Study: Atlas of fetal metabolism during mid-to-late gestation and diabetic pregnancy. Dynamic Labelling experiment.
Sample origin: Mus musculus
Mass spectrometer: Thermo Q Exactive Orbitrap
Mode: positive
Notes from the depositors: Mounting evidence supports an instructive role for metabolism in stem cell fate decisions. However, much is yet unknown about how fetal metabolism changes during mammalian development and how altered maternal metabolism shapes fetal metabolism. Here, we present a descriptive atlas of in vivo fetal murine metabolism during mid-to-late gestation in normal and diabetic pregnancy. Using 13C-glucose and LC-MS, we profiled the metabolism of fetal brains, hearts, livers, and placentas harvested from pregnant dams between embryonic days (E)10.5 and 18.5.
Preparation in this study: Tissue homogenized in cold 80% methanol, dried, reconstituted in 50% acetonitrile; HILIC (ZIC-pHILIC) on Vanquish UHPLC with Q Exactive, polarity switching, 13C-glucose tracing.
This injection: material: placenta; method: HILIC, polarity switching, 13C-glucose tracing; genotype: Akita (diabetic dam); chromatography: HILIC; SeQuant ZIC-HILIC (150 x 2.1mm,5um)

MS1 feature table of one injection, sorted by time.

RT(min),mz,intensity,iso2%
8.63,109.0285,5.2e4,-
8.63,323.1798,2.6e4,-
8.63,178.9921,1.8e4,-
8.63,561.1947,1.8e4,-
8.63,293.0830,1.7e4,-
8.63,304.9997,1.4e4,-
8.63,247.1388,1.1e4,-
8.63,244.8952,8.8e3,-
8.63,322.8719,7.0e3,-
8.63,784.1551,6.4e3,-
8.63,289.0376,5.1e3,-
8.63,125.0595,3.8e3,-
8.63,185.1531,3.7e3,-
8.69,631.1467,4.0e4,-
8.69,310.1119,2.2e4,-
8.69,204.1335,1.5e4,-
8.69,653.1281,1.1e4,-
8.69,220.0570,9.7e3,-
8.69,247.1026,5.8e3,-
8.69,249.0457,5.3e3,-
8.69,810.9586,5.1e3,-
8.75,232.1396,5.0e4,-
8.75,506.0964,3.5e4,-
8.75,290.1445,1.5e4,-
8.75,140.9943,1.3e4,-
8.75,83.0859,1.0e4,-
8.75,139.0386,9.6e3,-
8.75,285.1197,7.2e3,-
8.75,139.1226,7.0e3,-
8.75,675.1091,6.6e3,-
8.75,401.1380,6.2e3,-
8.75,198.1231,4.8e3,-
8.75,206.0888,4.1e3,-
8.80,273.0357,3.9e4,-
8.80,313.0280,3.6e4,-
8.80,261.1199,2.9e4,-
8.80,237.0148,2.8e4,-
8.80,219.0258,2.6e4,-
8.80,181.0077,1.7e4,-
8.80,180.9034,1.6e4,-
